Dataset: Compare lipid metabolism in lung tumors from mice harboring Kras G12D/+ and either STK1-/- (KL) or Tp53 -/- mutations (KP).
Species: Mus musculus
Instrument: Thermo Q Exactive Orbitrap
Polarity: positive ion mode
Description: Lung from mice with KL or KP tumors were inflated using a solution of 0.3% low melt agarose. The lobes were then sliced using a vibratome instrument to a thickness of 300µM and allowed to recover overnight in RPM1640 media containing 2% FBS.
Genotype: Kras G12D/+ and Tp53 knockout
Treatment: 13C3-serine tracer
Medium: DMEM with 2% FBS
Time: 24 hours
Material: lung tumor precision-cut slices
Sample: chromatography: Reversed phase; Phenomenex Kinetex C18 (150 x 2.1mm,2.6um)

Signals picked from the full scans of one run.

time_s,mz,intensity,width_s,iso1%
62,547.901,4.7e5,2,27
87,613.159,9.2e5,9,20
87,615.166,7.3e5,10,19
87,608.089,9.1e5,7,19
88,308.086,6.4e5,8,19
88,664.116,5.4e5,9,40
88,307.083,7.7e5,9,26
89,348.070,9.6e5,10,22
89,345.087,1.6e6,9,20
90,515.213,9.2e5,4,20
91,537.195,1.3e6,5,17
92,630.071,6.4e5,13,22
94,652.052,4.8e5,10,-
96,396.009,9.3e5,15,-
96,453.968,8.6e5,12,-
97,268.104,2.6e6,9,19
97,398.006,6.5e5,12,-
98,254.824,2.2e6,12,-
98,314.779,1.3e6,12,-
98,455.965,9.1e5,13,11
98,256.821,3.2e6,11,-
98,372.738,1.7e6,9,-
98,432.693,1.7e6,9,-
98,258.817,1.5e6,12,-
98,434.690,9.9e5,9,-
98,271.965,9.2e5,18,-
98,370.741,9.2e5,9,-
98,312.782,8.0e5,11,-
98,260.027,6.8e5,29,-
98,550.608,6.1e5,9,-
98,376.732,5.8e5,9,-
98,513.923,4.5e5,10,-
99,430.696,1.8e6,10,-
99,428.699,7.3e5,10,-
99,571.882,5.4e5,10,-
99,488.655,1.2e6,9,-
99,546.614,7.2e5,8,-
100,374.735,1.6e6,9,-
100,340.047,1.0e6,21,-
100,548.611,8.5e5,8,-
100,316.776,8.3e5,10,-
100,492.649,8.1e5,8,-
100,606.569,5.7e5,8,-
100,450.664,4.9e5,13,-
100,486.658,4.6e5,9,-
100,338.050,3.4e6,24,-
100,448.667,8.2e5,13,-
100,506.626,7.9e5,12,-
100,280.865,7.6e5,17,-
100,390.709,7.3e5,14,-
100,504.629,6.5e5,12,-
100,564.585,5.7e5,13,-
100,454.741,4.6e5,12,-
101,490.652,1.2e6,9,-
101,446.670,9.4e5,12,-
101,608.566,4.9e5,10,-
101,562.588,4.6e5,11,-
101,388.712,9.2e5,13,-
101,396.782,6.6e5,12,-
101,622.543,4.6e5,10,-
102,274.964,1.4e6,20,-
102,393.083,1.3e6,20,-
102,273.980,5.2e5,18,-
102,442.874,1.6e6,15,-
102,326.957,1.5e6,19,-
102,420.827,1.1e6,14,-
102,272.794,9.4e5,17,-
102,278.868,8.4e5,16,-
102,270.797,6.7e5,17,-
102,584.833,6.7e5,14,-
102,360.871,6.6e5,15,-
102,304.909,5.7e5,17,-
102,422.824,5.3e5,14,-
103,384.915,1.9e6,17,-
103,254.983,1.4e6,31,-
103,386.913,1.1e6,18,-
103,418.830,8.9e5,13,-
103,478.785,5.7e5,10,-
103,508.623,5.2e5,11,-
103,446.868,5.1e5,14,-
103,435.009,4.6e5,26,-
103,492.960,1.8e6,20,-
103,444.871,1.5e6,16,-
103,524.877,1.2e6,13,-
103,526.874,1.0e6,16,-
103,502.830,8.1e5,13,-
103,608.877,7.1e5,15,-
103,436.801,6.8e5,15,-
103,362.868,6.6e5,13,-
103,491.966,6.6e5,21,-
103,305.157,5.3e5,25,-
103,560.788,5.3e5,12,-
104,463.015,1.2e6,27,16
104,500.833,5.7e5,15,-
104,666.836,5.6e5,9,-
104,420.054,4.8e5,23,-
104,654.969,2.1e6,20,15
104,548.922,1.8e6,17,16
104,630.925,1.4e6,15,-
104,690.880,5.3e5,13,-
104,438.970,5.0e5,18,-
104,302.012,4.8e5,21,-
104,582.836,4.7e5,15,-
105,572.966,4.1e6,20,13
105,466.919,3.1e6,17,10
105,352.005,9.3e5,29,-
105,712.928,9.0e5,15,-
105,302.912,8.7e5,17,-
105,627.021,6.6e5,22,-
105,545.018,1.3e6,24,16
105,271.002,7.6e5,25,-
105,508.934,7.5e5,17,-
105,540.851,5.6e5,14,-
105,434.803,4.6e5,15,-
106,679.014,2.9e6,24,19
106,516.011,2.0e6,25,-
106,632.922,9.1e5,15,-
106,500.992,8.7e5,25,-
106,606.880,8.6e5,15,-
106,460.845,8.1e5,15,-
106,354.024,6.9e5,23,-
106,290.938,6.1e5,19,-
106,261.131,1.2e6,20,-
106,418.989,8.6e5,26,-
106,458.848,7.8e5,16,-
106,564.896,7.7e5,16,-
106,566.893,5.7e5,12,-
106,688.883,5.5e5,14,-
106,381.012,5.1e5,25,-
106,328.954,4.9e5,19,-
107,326.056,1.7e6,26,12
107,736.972,1.4e6,19,-
107,484.890,8.4e5,18,-
107,284.009,8.0e5,21,-
107,520.974,7.3e5,18,-
107,738.969,4.8e5,11,-
107,602.977,4.6e5,18,-
107,299.067,4.5e5,23,-
108,574.963,1.1e6,20,-
108,714.924,6.1e5,16,-
108,316.027,5.4e5,20,-
108,262.925,2.2e6,20,-
108,342.931,7.2e5,20,-
108,542.848,5.9e5,15,-
109,400.889,9.0e5,17,-
109,270.002,4.3e6,31,-
109,392.106,3.2e6,18,11
109,424.934,2.1e6,20,-
109,314.983,1.5e6,21,-
109,482.893,1.3e6,16,-
109,276.902,1.3e6,17,-
109,670.943,7.3e5,17,23
109,402.887,6.2e5,16,-
109,300.012,5.6e5,25,-
109,278.900,5.2e5,16,-
109,324.041,5.1e5,26,-
109,290.086,4.6e5,20,-
109,379.113,4.6e5,16,-
110,530.982,3.6e6,25,13
110,434.008,2.1e6,27,-
110,397.171,2.1e6,17,16
110,506.937,2.0e6,20,14
110,694.988,8.0e5,23,-
110,328.035,7.8e5,23,-
110,646.899,5.6e5,15,-
110,582.995,4.8e5,19,-
110,391.122,2.8e6,19,-
110,588.940,1.2e6,19,-
110,426.931,7.8e5,21,-
110,421.132,6.2e5,20,-
110,281.089,4.5e5,17,-
111,612.985,1.7e6,21,18
111,298.025,1.5e6,24,-
111,408.080,9.9e5,20,-
111,257.147,7.8e5,16,-
111,355.046,6.5e5,19,-
111,449.982,5.9e5,24,-
111,378.069,2.0e6,18,16
111,553.169,1.7e6,20,-
111,340.072,1.6e6,27,-
111,419.153,1.4e6,19,15
111,377.106,1.1e6,18,-
111,526.101,8.1e5,17,-
111,590.937,4.6e5,19,-
112,366.975,4.0e6,26,-
112,270.957,4.5e5,28,-
112,464.952,8.1e5,23,-
113,302.074,2.4e6,19,9
113,448.143,1.9e6,18,11
113,444.098,1.2e6,18,-
113,433.168,1.0e6,19,-
113,619.198,8.3e5,17,24
113,474.109,6.0e5,16,-
113,285.976,1.1e6,27,-
113,474.046,5.7e5,27,-
114,286.970,1.1e6,27,-
114,285.996,9.9e5,28,-
114,382.949,6.4e5,24,-
114,546.956,6.2e5,21,-
114,473.125,5.8e5,17,-
